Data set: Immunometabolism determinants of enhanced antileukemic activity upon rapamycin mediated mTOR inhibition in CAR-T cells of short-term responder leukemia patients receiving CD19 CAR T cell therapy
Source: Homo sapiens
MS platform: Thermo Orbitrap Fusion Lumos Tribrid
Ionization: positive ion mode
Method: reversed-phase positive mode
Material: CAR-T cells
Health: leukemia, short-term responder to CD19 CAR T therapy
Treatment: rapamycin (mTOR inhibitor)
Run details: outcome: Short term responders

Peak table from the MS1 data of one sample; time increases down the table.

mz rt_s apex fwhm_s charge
126.1365 158 5.3e5 17 -
128.9508 159 1.0e6 22 -
130.9664 159 7.2e5 3 -
123.0804 159 5.1e5 12 -
156.9660 159 4.7e5 175 -
135.9453 161 6.2e5 13 -
140.9821 161 4.1e5 10 -
128.0192 162 6.0e5 9 -
217.9596 165 4.0e5 170 -
130.9664 166 7.2e5 9 -
128.9507 167 1.1e6 8 -
137.1325 167 5.4e5 11 -
110.0087 167 4.3e5 12 -
167.1630 169 4.9e5 8 1
140.9821 171 4.3e5 10 -
130.9664 171 6.6e5 3 -
294.1550 172 4.5e5 28 -
137.1324 172 5.0e5 2 -
130.0079 172 2.8e5 4 -
123.0804 173 4.9e5 7 -
137.9869 174 6.0e5 9 -
140.9820 174 4.2e5 3 -
218.1388 175 1.8e6 7 1
128.0193 177 6.1e5 14 -
137.1325 177 5.5e5 8 -
126.1364 177 4.5e5 5 -
284.0990 179 1.0e6 7 1
152.0567 179 8.7e5 7 1
130.9664 179 7.1e5 8 -
140.9821 179 4.4e5 20 -
118.9426 180 4.9e5 37 -
128.9508 180 1.0e6 9 -
130.9664 181 7.4e5 18 -
118.0862 182 1.5e6 99 -
116.9662 184 1.2e6 54 -
128.0192 184 6.4e5 6 -
110.0087 185 4.4e5 31 -
232.9803 185 3.6e5 7 -
102.9703 185 3.0e5 55 -
314.1461 186 2.8e5 5 -
